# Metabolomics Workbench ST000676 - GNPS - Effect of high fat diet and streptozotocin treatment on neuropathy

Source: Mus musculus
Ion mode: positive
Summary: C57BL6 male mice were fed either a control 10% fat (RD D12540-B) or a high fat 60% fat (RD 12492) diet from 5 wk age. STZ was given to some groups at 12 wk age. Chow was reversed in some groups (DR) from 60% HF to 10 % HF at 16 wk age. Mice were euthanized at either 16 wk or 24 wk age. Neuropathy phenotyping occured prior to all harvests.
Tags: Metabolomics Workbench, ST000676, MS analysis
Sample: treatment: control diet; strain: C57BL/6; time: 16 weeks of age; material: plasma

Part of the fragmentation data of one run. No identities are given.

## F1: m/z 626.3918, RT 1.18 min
Big peaks | 568.341
Small peaks | 184.073 550.328 626.393

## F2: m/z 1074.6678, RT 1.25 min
Big peaks | 1074.655
Mid-size peaks | 1063.670
Small peaks | 184.073 483.251 507.248 520.339 521.342 542.321 543.323 544.339 545.342 566.322 567.327 568.339 590.324 1037.658 1039.672 1040.678 1061.654 1062.654 1064.679 1071.211

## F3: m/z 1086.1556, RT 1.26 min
Big peaks | 542.319 1086.146
Mid-size peaks | 543.324 566.321 567.327 1061.653 1062.655 1063.668
Small peaks | 104.107 184.073 483.248 484.252 507.252 508.252 520.338 521.352 531.243 544.337 545.342 558.296 559.302 568.340 582.289 590.319 591.325 1039.675 1083.193 1083.626 1083.664 1084.615

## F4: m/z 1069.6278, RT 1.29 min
Big peaks | 544.339 1069.629
Mid-size peaks | 568.339
Small peaks | 184.073 526.334 542.322 543.326 558.292

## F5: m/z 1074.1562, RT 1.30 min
Big peaks | 542.320 1061.654 1062.651
Mid-size peaks | 520.341 543.327 544.340 566.322 1039.674 1063.672
Small peaks | 104.109 184.072 483.254 484.254 502.332 507.242 521.335 521.362 545.352 558.298 559.284 560.315 567.328 568.342 569.350 582.291 590.317 1037.651 1059.617 1060.612 1063.718 1064.685 1064.706 1070.732 1071.255

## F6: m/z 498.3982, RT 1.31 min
Big peaks | 498.398
Mid-size peaks | 327.201 481.378
Small peaks | 89.058 133.084 177.114 184.071 185.073 186.070 199.204 221.134 239.138 239.152 243.234 287.248 372.966 385.006 481.347 481.403

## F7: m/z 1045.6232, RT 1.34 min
Big peaks | 520.340 1045.631
Mid-size peaks | 544.340
Small peaks | 184.073 502.327 568.337

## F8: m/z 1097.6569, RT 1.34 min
Big peaks | 1039.674
Mid-size peaks | 1097.651
Small peaks | 520.340 542.323 544.341 566.320 590.326 1061.653 1085.657 1086.653

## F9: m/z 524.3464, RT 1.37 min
Big peaks | 524.351
Mid-size peaks | 481.233
Small peaks | 104.109 105.110 106.112 120.966 164.007 184.074 185.076 186.078 187.079 361.273 383.258 401.268 447.277 463.221 506.341 520.352

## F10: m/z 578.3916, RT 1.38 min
Big peaks | 520.340
Small peaks | 104.108 184.074 502.330 578.395

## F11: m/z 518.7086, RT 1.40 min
Big peaks | 459.248
Mid-size peaks | 146.982 313.273
Small peaks | 86.097 184.073 257.247 314.281 455.187 460.249 483.240 496.341 500.318 516.670

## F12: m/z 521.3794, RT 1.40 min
Big peaks | 184.073 503.333
Mid-size peaks | 104.108 185.076
Small peaks | 60.084 86.098 87.101 105.111 125.000 166.063 258.111 259.113 337.273 338.278 444.260 519.687

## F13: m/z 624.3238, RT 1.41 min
Big peaks | 542.322 624.326
Mid-size peaks | 461.205 483.250 564.304
Small peaks | 104.107 503.187 564.243

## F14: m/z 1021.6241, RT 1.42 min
Big peaks | 520.341 1021.629
Small peaks | 496.341 502.331 544.340

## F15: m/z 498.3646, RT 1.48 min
Big peaks | 184.073
Mid-size peaks | 185.076 186.078 480.336
Small peaks | 86.097 104.107 105.110 125.000 315.281 496.761

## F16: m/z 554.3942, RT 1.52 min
Big peaks | 496.340
Mid-size peaks | 184.074 554.394
Small peaks | 104.108 478.330

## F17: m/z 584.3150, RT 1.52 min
Big peaks | 584.313
Mid-size peaks | 497.340 525.239
Small peaks | 86.097 104.107 162.956 184.071 185.075 421.230 479.324 496.340 524.330 582.458

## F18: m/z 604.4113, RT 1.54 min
Big peaks | 546.356
Mid-size peaks | 604.408
Small peaks | 184.073 528.346

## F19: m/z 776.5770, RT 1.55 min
Big peaks | 776.573
Small peaks | 104.104 133.086 177.113 265.164 496.344 497.333 497.361 515.821 518.322 528.816 534.289 591.355 759.547

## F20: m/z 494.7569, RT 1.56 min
Big peaks | 184.069 184.079
Mid-size peaks | 104.107 311.255 435.167 436.181 476.294 476.331 477.319
Small peaks | 60.084 125.004 165.034 185.078 228.991 229.011 476.308 477.203

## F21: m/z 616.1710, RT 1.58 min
Big peaks | 616.178
Mid-size peaks | 518.323 534.297
Small peaks | 104.107 146.982 262.086 453.158 453.180 459.249 475.231 482.734 496.336 498.150 498.361 513.197 518.378 556.262 557.163 571.389 614.207

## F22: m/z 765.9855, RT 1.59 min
Big peaks | 518.323
Mid-size peaks | 459.248 765.989
Small peaks | 104.107 519.326

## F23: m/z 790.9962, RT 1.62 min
Big peaks | 518.319
Mid-size peaks | 459.251 509.262 568.341 591.355 791.000
Small peaks | 104.107 133.084 177.112 309.188 460.256 510.268 519.319 519.341 542.332 569.347 592.373

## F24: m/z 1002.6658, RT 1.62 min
Big peaks | 991.674 1002.659
Mid-size peaks | 496.341 992.679
Small peaks | 459.248 497.343 518.323

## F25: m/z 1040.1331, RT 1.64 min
Big peaks | 518.320 519.321 544.336 545.341
Mid-size peaks | 459.252 485.260 496.339 1013.654 1014.666 1015.670
Small peaks | 104.107 184.074 460.246 486.271 497.336 497.355 520.342 522.361 535.299 568.339 569.350 991.653 991.684 992.667 1016.649 1016.672 1017.691 1037.346 1037.395

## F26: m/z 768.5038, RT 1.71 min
Big peaks | 518.320 768.494
Mid-size peaks | 496.340 497.342 519.324 522.356 544.334 545.339
Small peaks | 104.107 184.074 459.248 460.248 478.326 485.266 498.348 520.326 523.357

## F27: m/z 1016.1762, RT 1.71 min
Big peaks | 1016.166
Mid-size peaks | 991.669 992.679 1013.658 1014.659
Small peaks | 104.106 184.073 459.242 459.261 460.247 478.314 478.332 485.262 496.340 497.343 518.322 519.307 519.329 520.335 521.344 522.357 523.361 523.380 544.333 545.334 993.670 1013.458 1014.552

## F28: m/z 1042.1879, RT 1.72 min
Big peaks | 1042.181
Mid-size peaks | 1017.684 1018.697 1039.671 1040.670
Small peaks | 184.072 485.256 486.266 496.339 497.338 518.321 519.326 520.331 522.353 523.352 544.340 545.339 546.350 547.356 1019.690 1039.408

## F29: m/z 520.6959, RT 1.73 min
Big peaks | 184.073
Mid-size peaks | 104.107 461.257 496.341 502.331 518.322
Small peaks | 86.097 124.999 146.983 185.076 258.108 315.282 337.274 459.250 460.253 478.330 485.263 486.270 497.346 503.250 504.358 518.674 518.708

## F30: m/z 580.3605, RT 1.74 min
Big peaks | 522.355
Small peaks | 104.107 184.073 504.344

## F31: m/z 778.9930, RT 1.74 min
Big peaks | 518.324 544.339
Mid-size peaks | 459.246 778.987
Small peaks | 104.106 460.237 485.267 519.316 519.352 522.359 545.347 616.211 719.309

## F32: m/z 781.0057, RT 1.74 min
Big peaks | 518.322 522.354 544.336
Mid-size peaks | 496.344 781.007
Small peaks | 104.107 184.074 459.253 485.246 485.267 497.339 504.351 519.320 523.354 545.342 625.451

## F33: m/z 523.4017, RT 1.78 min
Big peaks | 184.073 505.350
Mid-size peaks | 104.108 185.076
Small peaks | 86.098 105.111 125.000 166.063 258.111 259.114 339.290 340.294 446.275 521.697

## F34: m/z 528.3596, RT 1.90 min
Big peaks | 528.366
Mid-size peaks | 469.290
Small peaks | 104.107 133.085 161.017 177.113 184.073 327.199 328.206 329.209 339.289 345.302 425.261 487.202 510.358 511.419 523.357

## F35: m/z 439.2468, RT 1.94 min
Big peaks | 319.195 439.249
Small peaks | 59.063 95.049 101.026 107.085 119.087 129.059 133.064 133.101 135.079 145.106 149.096 159.114 161.095 161.132 171.116 175.109 177.128 199.111 207.099 263.128 285.294 305.169 305.184 320.185 337.200 379.220 404.325 421.262

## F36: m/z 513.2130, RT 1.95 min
Big peaks | 457.152
Mid-size peaks | 513.215
Small peaks | 184.073 495.353

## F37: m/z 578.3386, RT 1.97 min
Big peaks | 578.333
Mid-size peaks | 88.112 520.337
Small peaks | 104.109 149.020 184.071 205.090 229.002 235.143 279.158 393.079 435.165 449.152 457.199 491.237 502.338 518.256 519.291 519.316 561.278 576.504

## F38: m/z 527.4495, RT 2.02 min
Big peaks | 327.201 328.204
Mid-size peaks | 89.060 133.085 177.111 510.405
Small peaks | 90.063 134.088 178.115 221.140 222.143 239.152 240.152 283.176 284.178 454.120 510.189 525.751

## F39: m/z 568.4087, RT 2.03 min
Big peaks | 510.356
Mid-size peaks | 568.410
Small peaks | 104.107 184.073 492.344

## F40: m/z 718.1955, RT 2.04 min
Big peaks | 616.179
Mid-size peaks | 532.338
Small peaks | 184.073 473.265 557.162 614.167 614.193 617.165 658.289 660.402 660.434 700.419
